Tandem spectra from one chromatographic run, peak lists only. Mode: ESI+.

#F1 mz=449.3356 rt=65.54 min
85.087[0.41] 86.092[0.17] 99.130[0.39] 123.163[0.09] 141.173[1.00] 143.038[0.11] 149.029[0.07] 150.054[0.11] 151.152[0.08] 179.212[0.10] 193.212[0.07] 289.146[0.30] 290.296[0.99] 291.227[0.83] 295.266[0.07] 308.181[0.44] 309.297[0.60] 323.359[0.08] 337.391[0.09] 347.392[0.12] 350.289[0.14] 365.433[0.35] 379.426[0.11] 393.470[0.13] 406.306[0.08] 413.465[0.14] 420.034[0.12] 432.390[0.15]

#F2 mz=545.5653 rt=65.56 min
95.085[0.16] 97.065[0.08] 97.101[0.13] 107.085[0.10] 109.101[0.34] 111.080[0.03] 111.117[0.11] 121.101[0.17] 123.117[0.35] 125.096[0.14] 125.132[0.06] 135.117[0.08] 137.133[0.17] 139.112[0.06] 149.133[0.19] 151.148[0.10] 153.128[0.03] 163.149[0.07] 165.164[0.04] 167.143[0.25] 177.164[0.09] 181.159[0.05] 191.180[0.17] 205.195[0.04] 209.190[0.02] 233.154[0.03] 527.558[0.07] 545.570[1.00]

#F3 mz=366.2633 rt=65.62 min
138.060[0.15] 197.060[1.00] 274.298[0.17] 321.297[0.27] 366.267[0.65]

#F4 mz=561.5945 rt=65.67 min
125.148[0.03] 137.121[0.04] 141.185[0.02] 151.149[0.05] 165.126[0.05] 179.185[0.03] 191.220[0.02] 277.199[0.02] 291.314[0.02] 295.320[0.03] 309.271[0.03] 323.381[0.03] 337.395[0.02] 351.398[0.03] 365.362[0.03] 417.506[0.02] 421.432[0.04] 445.484[0.02] 449.519[0.02] 473.522[0.01] 485.715[0.02] 491.563[0.02] 503.561[0.08] 515.591[0.03] 519.613[0.06] 525.617[0.08] 543.575[1.00] 544.710[0.05]

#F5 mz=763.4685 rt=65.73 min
184.041[0.17] 185.072[0.03] 322.008[0.06] 389.424[0.14] 393.403[0.01] 407.426[0.35] 448.418[0.01] 449.452[0.03] 450.357[0.02] 451.473[0.01] 578.698[0.07] 621.760[0.42] 622.691[1.00] 702.862[0.04] 703.764[0.02] 704.654[0.01] 705.766[0.03] 707.744[0.01] 727.883[0.02] 728.875[0.02] 744.796[0.08] 745.804[0.12] 746.563[0.13]

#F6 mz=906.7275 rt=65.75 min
184.023[1.00] 185.107[0.02] 467.430[0.02] 493.554[0.03] 507.377[0.04] 533.596[0.04] 554.411[0.03] 569.608[0.07] 577.667[0.05] 589.692[0.04] 592.585[0.10] 605.556[0.02] 615.658[0.09] 619.668[0.02] 633.625[0.03] 651.557[0.02] 723.815[0.07] 765.858[0.10] 819.404[0.03] 846.805[0.04] 847.821[0.06] 848.883[0.02] 853.842[0.05] 870.641[0.03] 871.871[0.17] 888.030[0.06] 889.038[0.10] 889.896[0.05]

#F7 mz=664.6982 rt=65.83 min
95.085[0.04] 97.101[0.03] 109.101[0.03] 123.117[0.03] 156.962[0.02] 158.838[0.02] 281.248[0.06] 309.279[1.00] 337.310[0.74] 352.395[0.05] 356.389[0.02] 365.343[0.04] 395.264[0.08] 439.204[0.04] 440.207[0.11] 454.719[0.02] 495.266[0.45] 496.270[0.99] 551.327[0.22] 552.332[0.81] 587.130[0.02] 604.632[0.02] 607.394[0.04] 608.396[0.33] 611.788[0.02] 629.543[0.04] 646.653[0.08] 647.550[0.07]

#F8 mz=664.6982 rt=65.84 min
281.311[0.01] 309.305[0.17] 337.323[0.17] 352.437[0.02] 365.367[0.02] 551.376[0.04] 552.360[0.15] 604.650[0.02] 606.807[0.02] 607.598[0.16] 608.456[1.00] 609.587[0.02] 618.650[0.01] 628.942[0.02] 629.621[0.08] 645.752[0.02] 646.712[0.38] 647.646[0.21]

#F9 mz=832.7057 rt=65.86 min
184.074[1.00] 185.065[0.23] 186.029[0.08] 266.975[0.01] 280.986[0.04] 355.030[0.16] 429.155[0.03] 503.125[0.02] 593.625[0.02] 594.529[0.01] 691.677[0.03] 772.878[0.01] 789.732[0.01] 813.846[0.01] 814.908[0.06]

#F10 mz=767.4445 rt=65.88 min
279.262[0.01] 291.291[0.01] 305.271[0.01] 339.997[0.18] 365.357[0.04] 375.405[0.37] 393.379[1.00] 467.499[0.01] 494.424[0.01] 626.586[0.02] 634.725[0.02] 647.738[0.01] 669.668[0.01] 709.798[0.01] 711.522[0.08] 732.773[0.01] 748.994[0.04] 749.893[0.14] 750.497[0.19]

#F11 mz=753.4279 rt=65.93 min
249.163[0.02] 263.284[0.01] 265.246[0.02] 340.001[0.20] 361.414[0.36] 364.358[0.01] 378.057[0.02] 379.374[1.00] 380.021[0.03] 392.466[0.04] 393.381[0.02] 695.791[0.01] 696.861[0.04] 697.832[0.04] 734.768[0.06] 735.872[0.14] 736.515[0.25]

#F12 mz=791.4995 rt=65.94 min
183.995[0.04] 291.255[0.01] 292.324[0.01] 319.341[0.03] 321.990[0.27] 323.004[0.06] 417.482[0.33] 418.451[0.60] 435.461[0.60] 436.469[1.00] 437.185[0.02] 465.383[0.02] 493.491[0.06] 495.594[0.01] 603.695[0.02] 605.632[0.02] 606.627[0.05] 607.629[0.18] 649.794[0.01] 650.833[0.04] 651.721[0.07] 659.758[0.03] 671.778[0.01] 731.744[0.01] 772.874[0.02] 774.018[0.08] 774.862[0.14] 775.546[0.22]

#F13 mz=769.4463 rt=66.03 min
184.166[0.12] 340.103[0.15] 342.110[0.06] 350.382[0.06] 393.406[0.93] 394.484[0.40] 395.414[0.76] 419.272[0.06] 424.509[0.06] 467.479[0.14] 468.528[0.17] 495.483[0.09] 496.541[0.20] 519.591[0.06] 562.727[0.06] 580.681[0.10] 622.880[0.06] 627.751[0.10] 628.663[0.82] 657.661[0.09] 685.369[0.07] 711.832[0.46] 712.742[0.10] 713.815[0.16] 733.960[0.11] 750.908[0.25] 751.894[1.00] 752.577[0.54]

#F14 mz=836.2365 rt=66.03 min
149.045[0.66] 151.042[0.16] 184.074[0.74] 221.085[0.58] 222.085[0.25] 223.081[0.32] 225.044[0.23] 239.096[0.17] 241.092[0.14] 281.052[0.37] 282.052[0.25] 283.049[0.38] 285.010[0.25] 287.007[0.22] 299.062[0.37] 300.062[0.19] 301.059[0.37] 341.018[0.17] 342.018[0.14] 343.017[0.22] 355.071[0.57] 356.072[0.53] 357.068[1.00] 358.069[0.36] 359.062[0.25] 361.026[0.25] 402.982[0.14] 417.035[0.23]

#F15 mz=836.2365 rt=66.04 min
184.041[0.05] 267.016[0.05] 269.001[0.07] 281.041[0.09] 282.028[0.07] 283.032[0.12] 284.079[0.04] 355.086[0.25] 356.087[0.25] 357.071[0.56] 358.063[0.22] 359.065[0.15] 361.263[0.21] 431.125[0.07] 433.071[0.04] 474.400[0.07] 476.398[1.00] 505.094[0.09] 506.132[0.05] 507.223[0.07] 651.597[0.10] 695.698[0.03] 776.491[0.05] 777.767[0.04] 792.716[0.04] 793.722[0.08] 817.849[0.06] 818.838[0.26]

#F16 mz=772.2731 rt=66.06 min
147.066[0.10] 149.045[0.47] 167.056[0.08] 184.074[0.10] 207.033[0.14] 209.012[0.04] 221.085[1.00] 225.043[0.64] 227.022[0.02] 239.095[0.39] 281.051[0.38] 285.010[0.03] 295.103[0.26] 299.062[0.34] 313.114[0.03] 341.018[0.02] 355.071[0.12] 359.029[0.02] 369.123[0.12]

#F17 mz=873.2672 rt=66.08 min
184.045[1.00] 185.204[0.05] 309.316[0.04] 577.462[0.02] 587.609[0.03] 591.294[0.03] 599.410[0.06] 687.684[0.51] 688.655[0.18] 784.782[0.03] 785.754[0.02] 800.057[0.03] 809.887[0.03] 811.729[0.03] 812.949[0.07] 813.768[0.11] 814.895[0.10] 815.898[0.04] 816.976[0.03] 817.740[0.03] 826.073[0.03] 826.842[0.03] 828.006[0.03] 836.918[0.05] 837.929[0.04] 854.847[0.29] 855.850[0.17] 856.596[0.03]

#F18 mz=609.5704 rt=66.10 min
137.122[0.06] 138.087[0.03] 151.180[0.04] 152.177[0.02] 153.154[0.01] 165.178[0.03] 166.192[0.01] 167.216[0.01] 179.174[0.02] 180.151[0.01] 193.191[0.02] 249.238[0.08] 250.268[0.07] 267.248[0.37] 268.273[0.33] 269.257[0.03] 285.335[0.01] 323.327[0.02] 324.269[0.02] 325.330[0.02] 326.318[0.02] 342.410[0.01] 352.414[0.01] 590.697[0.05] 591.656[0.03] 609.570[1.00]

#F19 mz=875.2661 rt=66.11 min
184.107[0.38] 185.145[0.10] 450.172[0.12] 575.602[0.11] 591.488[0.09] 601.609[0.47] 618.565[0.08] 620.891[0.07] 689.020[0.09] 689.782[0.38] 690.744[0.70] 727.766[0.08] 729.913[0.11] 787.858[0.12] 801.912[0.09] 811.924[0.13] 812.778[0.07] 814.930[0.15] 815.798[0.32] 816.862[0.23] 818.788[0.09] 831.685[0.10] 832.765[0.13] 839.080[0.08] 839.986[0.12] 840.799[0.12] 856.925[0.64] 857.868[1.00]

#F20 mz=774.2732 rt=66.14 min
147.066[0.12] 149.045[0.56] 151.042[0.05] 167.056[0.09] 184.074[0.19] 207.032[0.13] 221.085[1.00] 222.085[0.26] 223.081[0.28] 225.043[0.67] 226.044[0.16] 227.039[0.17] 239.095[0.43] 240.096[0.11] 241.092[0.10] 281.051[0.29] 282.052[0.12] 283.048[0.15] 295.103[0.21] 296.105[0.06] 297.101[0.09] 299.062[0.27] 300.062[0.10] 301.059[0.13] 355.069[0.08] 357.070[0.07] 369.123[0.06] 371.120[0.05]

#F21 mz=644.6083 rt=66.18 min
250.299[0.01] 256.307[0.07] 262.259[0.47] 276.229[0.05] 311.251[0.02] 341.290[0.02] 342.381[0.02] 343.286[0.01] 382.443[0.03] 392.270[0.03] 518.394[0.02] 532.535[0.02] 546.564[0.01] 570.624[0.02] 574.651[0.01] 581.754[0.02] 584.738[0.02] 586.736[0.04] 587.910[0.01] 588.597[0.13] 598.837[0.02] 608.642[0.02] 609.729[0.05] 612.768[0.01] 614.663[0.13] 626.673[1.00] 627.619[0.13]

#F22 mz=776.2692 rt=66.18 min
125.000[0.07] 147.066[0.11] 149.045[0.57] 150.044[0.10] 151.042[0.22] 167.055[0.09] 184.073[1.00] 185.077[0.04] 207.033[0.12] 209.028[0.07] 221.084[0.62] 222.085[0.25] 223.081[0.43] 224.083[0.06] 225.043[0.55] 226.043[0.24] 227.039[0.36] 239.095[0.23] 240.095[0.10] 241.091[0.16] 281.051[0.13] 282.052[0.10] 283.048[0.18] 284.050[0.07] 299.062[0.14] 300.063[0.13] 301.059[0.23] 302.061[0.06]

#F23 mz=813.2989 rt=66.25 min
184.071[0.30] 185.056[0.02] 339.307[0.02] 340.397[0.03] 390.382[0.02] 391.330[0.02] 392.399[0.04] 393.362[0.04] 420.467[0.01] 421.436[0.03] 422.508[0.02] 474.427[0.17] 475.414[0.22] 476.414[0.05] 501.457[0.02] 502.537[0.03] 503.512[0.04] 628.900[0.03] 629.644[0.29] 672.853[0.04] 673.733[1.00] 674.631[0.01] 753.910[0.02] 755.739[0.02] 756.728[0.02] 757.746[0.01] 795.922[0.25] 796.825[0.12]

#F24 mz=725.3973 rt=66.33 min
333.316[0.32] 339.963[0.25] 351.340[1.00] 361.330[0.05] 362.429[0.06] 364.241[0.16] 365.240[0.11] 594.612[0.05] 595.487[0.03] 608.711[0.03] 613.551[0.04] 627.673[0.06] 651.598[0.08] 664.717[0.02] 665.658[0.02] 666.626[0.05] 667.682[0.14] 668.645[0.07] 669.610[0.40] 678.788[0.03] 679.712[0.03] 683.819[0.03] 689.685[0.03] 690.831[0.02] 697.694[0.07] 706.692[0.20] 707.780[0.67] 708.448[0.32]

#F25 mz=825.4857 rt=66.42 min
97.101[0.02] 104.107[0.01] 109.101[0.02] 123.117[0.01] 125.000[0.04] 153.156[0.01] 184.074[1.00] 185.077[0.08] 186.076[0.01] 311.371[0.01] 407.143[0.01] 451.453[0.04] 464.050[0.01] 474.481[0.01] 509.254[0.01] 511.556[0.01] 531.226[0.02] 587.291[0.07] 607.111[0.01] 620.063[0.01] 643.353[0.07] 657.370[0.07] 670.231[0.01] 713.433[0.68] 754.390[0.01] 769.495[0.45] 769.864[0.01] 807.783[0.02]

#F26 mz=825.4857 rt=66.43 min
184.035[0.05] 451.449[1.00] 452.295[0.01] 643.415[0.02] 699.514[0.05] 713.465[0.07] 765.845[0.02] 766.695[0.02] 767.752[0.03] 769.523[0.49] 806.785[0.07] 808.316[0.98] 809.084[0.01]

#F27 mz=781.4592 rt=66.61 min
305.380[0.02] 319.380[0.01] 340.002[0.17] 389.426[0.41] 407.426[1.00] 725.753[0.01] 762.016[0.01] 762.998[0.03] 764.317[0.23]

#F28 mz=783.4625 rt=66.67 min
221.208[0.01] 305.761[0.01] 319.364[0.02] 321.316[0.01] 339.985[0.17] 340.970[0.11] 342.078[0.12] 389.421[0.40] 391.447[0.38] 407.431[1.00] 408.462[0.68] 409.423[0.72] 423.399[0.01] 424.885[0.01] 481.498[0.01] 642.774[0.01] 723.405[0.03] 724.711[0.01] 725.801[0.03] 726.765[0.02] 727.616[0.01] 763.385[0.02] 764.574[0.10] 765.693[0.22] 766.486[0.42]

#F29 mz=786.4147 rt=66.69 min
184.089[1.00] 313.278[0.10] 342.050[0.04] 364.402[0.10] 390.449[0.11] 391.457[0.07] 392.373[0.63] 395.328[0.22] 409.469[0.20] 410.458[0.13] 420.510[0.04] 448.422[0.18] 474.426[0.89] 476.452[0.11] 645.699[0.14] 669.838[0.04] 683.725[0.04] 699.219[0.06] 699.847[0.18] 725.840[0.09] 726.892[0.08] 727.799[0.04] 728.935[0.07] 749.873[0.05] 750.968[0.05] 767.953[0.57] 768.815[0.60] 769.713[0.14]

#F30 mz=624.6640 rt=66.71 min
267.312[0.15] 268.305[0.13] 282.345[0.02] 295.217[0.01] 296.349[0.02] 301.363[0.02] 323.394[0.14] 324.372[0.19] 325.374[0.03] 356.440[1.00] 368.420[0.01] 588.679[0.02] 605.748[0.07] 606.733[0.17] 607.671[0.02]

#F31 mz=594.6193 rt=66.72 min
239.230[0.32] 267.273[0.60] 270.329[0.28] 272.271[0.03] 295.309[0.61] 298.320[0.27] 300.329[0.08] 310.309[0.06] 323.332[0.33] 324.352[0.02] 326.373[0.07] 328.383[0.12] 338.374[0.06] 340.354[0.02] 356.339[0.07] 366.407[0.05] 422.494[0.13] 450.512[0.03] 480.543[0.05] 481.541[0.06] 534.661[0.10] 538.586[0.03] 541.627[0.03] 559.563[0.10] 562.614[0.13] 565.725[0.06] 576.598[1.00] 577.598[0.30]

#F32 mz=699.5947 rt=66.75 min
269.297[0.05] 357.273[0.46] 375.289[0.15] 385.392[0.02] 411.337[0.02] 429.323[1.00] 430.141[0.01] 447.333[0.02] 680.385[0.01] 681.602[0.43]

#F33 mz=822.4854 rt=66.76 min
184.087[0.49] 357.263[0.07] 467.515[0.44] 495.464[0.63] 521.566[0.58] 522.376[0.05] 523.639[0.24] 537.293[0.06] 539.748[0.07] 547.575[0.06] 549.543[0.90] 551.623[0.10] 554.452[0.05] 577.519[0.39] 605.741[1.00] 633.693[0.23] 675.724[0.05] 681.733[0.15] 736.899[0.05] 766.123[0.08] 776.127[0.05] 776.752[0.05] 779.786[0.09] 787.096[0.06] 787.973[0.14] 804.871[0.57] 805.915[0.18] 813.626[0.10]

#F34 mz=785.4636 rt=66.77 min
184.136[0.10] 305.192[0.03] 307.346[0.03] 340.084[0.03] 341.150[0.04] 342.089[0.13] 343.009[0.09] 389.431[0.18] 390.423[0.23] 391.409[0.33] 392.340[0.11] 407.429[0.22] 408.416[0.43] 409.414[1.00] 410.458[0.16] 411.503[0.13] 447.480[0.03] 631.648[0.03] 644.605[0.04] 711.860[0.03] 725.762[0.03] 726.845[0.03] 727.950[0.04] 729.775[0.04] 739.763[0.03] 767.018[0.19] 767.847[0.25] 768.511[0.38]

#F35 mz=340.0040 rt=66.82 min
91.008[0.10] 104.016[0.03] 105.024[0.07] 107.054[0.04] 118.992[0.01] 121.019[0.05] 124.023[0.02] 130.992[1.00] 168.989[0.01] 196.983[0.09] 210.015[0.02] 216.990[0.01] 218.985[0.04] 230.021[0.07] 248.012[0.03] 263.012[0.02] 276.043[0.54] 309.994[0.02] 340.005[0.31]

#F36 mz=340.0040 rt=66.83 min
69.016[0.01] 97.017[0.01] 104.069[0.21] 121.093[0.03] 124.138[0.04] 131.075[0.07] 137.119[0.01] 149.104[0.02] 169.092[0.02] 175.093[0.01] 196.955[0.04] 219.060[0.11] 225.030[0.02] 240.260[0.02] 242.240[0.01] 263.138[0.19] 267.242[0.01] 276.018[1.00] 283.308[0.04] 287.298[0.01] 311.274[0.02] 322.314[0.17]

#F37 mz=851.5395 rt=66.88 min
184.055[0.22] 185.073[0.05] 283.211[0.09] 311.295[0.12] 340.325[0.11] 490.365[0.16] 491.490[0.18] 524.688[0.08] 550.875[0.05] 551.750[0.05] 577.634[0.10] 580.636[0.05] 606.905[0.07] 639.683[0.06] 681.762[0.07] 710.767[0.06] 739.727[0.09] 753.844[0.06] 777.729[0.09] 788.834[0.18] 793.940[0.08] 795.632[0.68] 806.909[0.07] 815.870[0.09] 816.854[0.08] 832.917[0.25] 833.823[0.90] 834.632[1.00]

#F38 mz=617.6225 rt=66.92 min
225.192[0.06] 239.203[0.08] 253.218[0.07] 267.259[0.10] 281.245[0.10] 295.275[0.08] 309.288[0.10] 323.283[0.12] 337.310[0.10] 351.341[0.11] 365.375[0.11] 379.364[0.09] 393.407[0.11] 407.416[0.11] 421.394[0.09] 435.402[0.08] 449.504[0.11] 477.432[0.09] 491.502[0.10] 505.606[0.06] 519.515[0.07] 533.564[0.09] 547.550[0.08] 561.540[0.10] 571.676[0.08] 581.657[0.11] 598.847[0.08] 599.667[1.00]

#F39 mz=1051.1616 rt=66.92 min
268.300[0.03] 269.304[0.03] 270.307[0.01] 296.332[0.03] 297.335[0.03] 298.338[0.01] 507.570[0.02] 508.574[0.02] 524.578[0.31] 525.581[0.96] 526.584[1.00] 527.587[0.38] 528.588[0.02]

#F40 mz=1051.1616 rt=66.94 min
524.777[0.33] 525.683[1.00] 526.560[0.97] 527.500[0.31]

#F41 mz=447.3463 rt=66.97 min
99.106[0.23] 141.106[0.93] 149.040[0.10] 167.039[0.01] 286.900[0.01] 287.952[0.03] 289.103[1.00] 307.164[0.36] 429.488[0.01]

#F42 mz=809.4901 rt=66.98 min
184.036[0.41] 340.000[0.11] 342.034[0.06] 363.237[0.11] 373.096[0.07] 419.363[0.17] 420.421[0.07] 448.527[0.07] 475.427[0.11] 509.537[0.07] 515.418[0.06] 524.755[0.10] 571.654[0.08] 655.724[0.10] 667.790[0.20] 668.750[0.23] 697.659[0.08] 749.523[0.18] 750.691[0.12] 751.920[0.10] 752.780[0.20] 753.664[0.69] 765.609[0.19] 773.782[0.10] 774.847[0.12] 790.778[0.41] 791.800[1.00] 792.570[0.63]

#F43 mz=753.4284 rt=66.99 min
339.955[0.22] 361.357[0.37] 362.341[0.02] 364.304[0.11] 365.287[0.07] 379.379[1.00] 389.389[0.05] 390.432[0.06] 391.415[0.03] 392.323[0.21] 393.293[0.14] 524.636[0.02] 551.654[0.02] 611.930[0.03] 612.627[0.04] 641.622[0.04] 679.757[0.02] 693.705[0.02] 695.725[0.07] 696.629[0.51] 697.706[0.26] 717.029[0.03] 717.944[0.05] 718.797[0.02] 733.967[0.03] 734.892[0.20] 735.792[0.42] 736.589[0.26]

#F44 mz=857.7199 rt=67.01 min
184.057[1.00] 185.023[0.10] 573.618[0.01] 575.581[0.02] 592.539[0.01] 593.555[0.02] 599.591[0.01] 600.540[0.02] 601.527[0.02] 603.693[0.01] 619.542[0.01] 674.733[0.02] 715.860[0.03] 716.763[0.26] 741.889[0.02] 797.883[0.07] 799.846[0.03] 811.925[0.03] 821.818[0.04] 838.957[0.07] 839.920[0.24] 840.788[0.02] 848.014[0.01]

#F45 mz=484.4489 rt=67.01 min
483.343[0.02] 483.442[0.12] 484.339[0.01] 484.451[1.00] 484.563[0.01] 484.586[0.01]

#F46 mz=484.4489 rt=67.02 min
356.424[0.42] 427.408[1.00] 428.479[0.70] 466.505[0.36]

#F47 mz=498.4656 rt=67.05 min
339.458[1.00] 408.574[0.87]

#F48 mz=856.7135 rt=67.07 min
184.031[1.00] 592.626[0.01] 599.489[0.07] 600.593[0.04] 671.626[0.02] 673.783[0.01] 715.710[0.33] 796.885[0.02] 797.752[0.02] 810.817[0.01] 820.911[0.01] 837.887[0.06] 838.888[0.14]

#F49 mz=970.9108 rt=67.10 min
439.522[0.09] 465.375[0.14] 467.342[0.19] 477.511[0.07] 493.356[0.08] 509.527[0.07] 547.675[0.13] 575.546[0.11] 607.208[0.08] 613.427[0.09] 649.687[0.08] 663.525[0.09] 687.612[0.08] 688.654[0.08] 742.949[0.10] 787.801[0.07] 814.716[0.11] 825.787[0.11] 882.947[0.11] 897.085[0.08] 909.127[0.07] 910.915[0.15] 912.943[0.17] 934.904[0.19] 935.894[0.12] 952.901[0.69] 953.915[0.12] 970.921[1.00]

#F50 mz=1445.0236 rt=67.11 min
524.855[0.16] 526.658[0.14] 575.507[0.34] 619.598[0.14] 683.676[0.17] 689.833[0.13] 691.900[0.15] 732.669[0.21] 836.786[0.18] 843.539[0.21] 852.508[0.13] 853.596[0.43] 868.605[0.19] 871.568[1.00] 897.655[0.16] 921.964[0.17] 931.841[0.14] 1143.025[0.14] 1192.644[0.13] 1224.116[0.13] 1287.127[0.27] 1344.446[0.14] 1382.418[0.20] 1384.121[0.17] 1409.052[0.15] 1422.210[0.13] 1427.093[0.31] 1427.770[0.28]

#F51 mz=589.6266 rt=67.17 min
137.164[0.05] 151.150[0.09] 153.188[0.03] 165.145[0.05] 167.195[0.02] 251.252[0.03] 265.279[0.04] 291.341[0.02] 319.369[0.03] 365.427[0.03] 379.422[0.03] 463.707[0.02] 473.501[0.02] 476.569[0.04] 477.584[0.02] 487.545[0.02] 491.567[0.03] 505.602[0.03] 515.676[0.02] 519.583[0.02] 529.552[0.03] 531.660[0.03] 533.533[0.04] 547.612[0.05] 551.692[0.04] 553.690[0.06] 571.645[1.00] 572.614[0.09]

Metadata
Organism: Homo sapiens
Acquired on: LTQ Orbitrap Velos
Time: 24 h
Extract: MPLEx chloroform phase (lipids)
Material: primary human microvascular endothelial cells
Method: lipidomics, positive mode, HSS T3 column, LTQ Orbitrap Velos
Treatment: mock infection
Dataset: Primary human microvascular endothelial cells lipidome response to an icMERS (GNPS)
